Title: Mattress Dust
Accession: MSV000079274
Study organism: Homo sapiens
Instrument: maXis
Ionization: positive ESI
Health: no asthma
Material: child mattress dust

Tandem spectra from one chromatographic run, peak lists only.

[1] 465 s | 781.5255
781.526	100
133.086	5

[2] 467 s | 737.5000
737.500	100
735.439	3

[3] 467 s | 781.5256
781.527	100
779.504	4

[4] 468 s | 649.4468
649.449	100
647.942	2

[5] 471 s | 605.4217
605.423	100
603.407	2
603.036	3
602.708	2
417.244	2

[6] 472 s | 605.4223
605.422	100
603.408	3
101.065	2

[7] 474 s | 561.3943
561.398	100
559.394	3
559.027	2
145.128	2

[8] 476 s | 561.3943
561.395	100
559.378	3
558.881	3
503.349	6

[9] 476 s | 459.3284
459.329	100
457.321	8
456.322	4
356.344	5

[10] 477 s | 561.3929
561.396	100
558.877	2
504.362	2
503.354	5

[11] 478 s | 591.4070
591.406	100
589.390	28

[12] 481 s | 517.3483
515.374	23
460.341	24
459.328	100
422.809	25

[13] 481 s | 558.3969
558.396	100
556.850	31
556.346	26
555.853	13
503.356	12

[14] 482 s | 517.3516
515.377	100
514.371	91
459.332	42
378.780	21
177.117	20
133.096	22

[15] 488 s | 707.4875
707.489	100
705.450	7
705.407	10
158.089	5

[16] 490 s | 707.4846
707.488	100
705.774	5
705.415	6
133.087	4

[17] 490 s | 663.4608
663.461	100
661.881	6
661.735	4
661.397	9
605.420	4

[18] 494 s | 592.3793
592.380	100
589.397	11
505.297	9
147.105	15
133.086	10

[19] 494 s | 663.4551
663.455	100
661.429	7
661.396	4
635.413	4
544.388	5
543.390	4

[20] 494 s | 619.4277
619.433	100
617.874	6
617.395	14
617.375	10
617.034	6
561.386	9
499.360	7
280.261	5

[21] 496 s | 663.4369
663.437	100
661.895	3
661.460	4
661.385	3
660.729	4
660.485	3
605.425	4
543.402	2
177.111	4
144.075	3
133.088	3

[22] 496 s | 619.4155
619.412	100
617.854	5
617.373	8
561.393	7
294.319	5
133.088	5

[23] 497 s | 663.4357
663.435	100
661.421	4
661.369	5
660.451	5
605.431	6
177.117	4
145.124	4

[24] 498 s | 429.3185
429.319	100
309.277	5
280.258	5

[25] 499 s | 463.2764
463.275	100
461.297	10
460.800	17
460.307	14
460.294	9
460.278	13
262.103	9
155.071	9

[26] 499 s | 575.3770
575.379	100
573.837	2
573.690	3
573.402	5
573.356	3
517.367	6
133.086	4

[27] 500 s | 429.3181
429.319	60
311.282	5
310.280	27
309.279	100
135.117	2
93.073	2

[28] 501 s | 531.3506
531.350	100
529.818	4
529.364	9
529.311	8
473.347	5

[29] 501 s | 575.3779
575.380	100
573.392	9
572.700	4
518.384	4
517.371	12
294.320	4
133.088	5

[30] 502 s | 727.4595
727.460	100
725.459	1
724.456	1
291.233	2

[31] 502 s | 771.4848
771.486	100
768.487	3
767.989	2
133.086	1

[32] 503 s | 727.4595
727.461	100
725.460	1
133.087	1

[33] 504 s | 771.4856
771.485	100
767.987	2
133.086	3

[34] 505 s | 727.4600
727.457	100
724.456	2
548.350	1
293.237	1

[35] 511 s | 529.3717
529.365	34
527.855	34
526.839	100
526.333	47
133.086	40

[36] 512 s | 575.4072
575.412	100
573.398	15

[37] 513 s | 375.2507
375.251	100
249.108	4
105.000	13

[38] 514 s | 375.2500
375.251	100
284.271	4
177.021	4
105.002	13

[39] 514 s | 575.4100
575.412	100
573.400	3
572.424	3
159.136	2

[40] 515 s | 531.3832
531.384	100
529.374	3
199.096	4

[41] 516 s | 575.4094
575.411	100
573.390	2
147.100	2

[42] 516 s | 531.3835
531.386	100
529.371	3

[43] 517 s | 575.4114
575.412	100
573.400	1
133.089	2

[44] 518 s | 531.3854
531.386	100
529.361	2
363.169	1
199.098	2

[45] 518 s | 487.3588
487.360	100
485.349	3

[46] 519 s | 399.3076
399.308	100
397.293	7
396.424	5
310.309	15
309.273	7
296.331	4
121.066	3

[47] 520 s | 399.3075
399.308	100
397.290	8
310.310	14
309.279	8
296.331	9
296.293	5

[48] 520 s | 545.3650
545.365	100
488.356	7
487.359	7
291.234	6
247.206	5
165.097	5
133.086	5

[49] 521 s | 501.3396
501.339	100
461.269	8
444.340	7
443.333	19
433.193	10
415.180	11
398.175	6
397.172	7
147.081	8

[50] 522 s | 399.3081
399.310	100
397.422	6
397.292	7
310.311	5
296.331	12

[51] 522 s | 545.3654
545.366	100
543.386	5
542.350	7
488.357	5
487.367	9
